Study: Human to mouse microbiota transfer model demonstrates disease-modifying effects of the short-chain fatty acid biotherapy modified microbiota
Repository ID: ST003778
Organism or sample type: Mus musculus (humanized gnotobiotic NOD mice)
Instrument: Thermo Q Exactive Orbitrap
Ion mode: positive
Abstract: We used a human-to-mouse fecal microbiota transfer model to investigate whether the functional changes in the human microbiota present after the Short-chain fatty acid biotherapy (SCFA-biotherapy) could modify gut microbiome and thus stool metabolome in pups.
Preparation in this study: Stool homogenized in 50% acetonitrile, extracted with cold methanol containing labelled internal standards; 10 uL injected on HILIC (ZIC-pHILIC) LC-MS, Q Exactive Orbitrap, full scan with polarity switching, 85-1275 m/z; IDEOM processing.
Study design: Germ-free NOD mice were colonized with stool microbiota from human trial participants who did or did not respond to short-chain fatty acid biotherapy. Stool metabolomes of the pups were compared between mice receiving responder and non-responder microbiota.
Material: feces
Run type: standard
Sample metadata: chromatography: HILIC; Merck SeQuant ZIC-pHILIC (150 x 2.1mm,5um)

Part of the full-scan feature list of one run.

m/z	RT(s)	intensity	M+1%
168.1235	240	4.5e5	-
134.0896	240	3.0e5	-
216.1598	240	3.0e5	-
207.1041	240	2.7e5	-
190.1535	240	2.5e5	-
372.2230	240	2.5e5	-
141.0701	240	2.4e5	-
381.1338	240	1.8e5	-
107.0704	241	4.5e5	-
258.2067	241	4.0e5	-
221.1287	241	3.5e5	-
153.0914	241	3.4e5	-
303.1625	241	2.7e5	-
300.2176	241	2.7e5	-
211.0969	241	2.6e5	-
224.2739	241	2.6e5	-
203.1286	241	2.4e5	-
254.1749	241	2.1e5	-
260.0920	241	2.1e5	-
139.0755	241	1.4e5	-
232.1910	242	4.6e5	-
225.1490	242	4.3e5	-
295.2118	242	3.2e5	-
218.1544	242	3.0e5	-
179.1070	242	3.0e5	-
181.1227	242	2.8e5	-
312.2383	242	2.6e5	-
218.0820	242	1.9e5	-
177.0914	242	1.9e5	-
211.1334	242	5.0e5	-
270.1030	242	4.7e5	-
149.0600	242	4.2e5	-
399.1445	242	3.5e5	-
475.3263	242	3.1e5	-
190.0175	242	3.0e5	-
123.0806	242	3.0e5	-
117.0574	242	2.9e5	-
159.0807	242	2.7e5	-
207.2424	242	2.3e5	-
131.0632	242	2.2e5	-
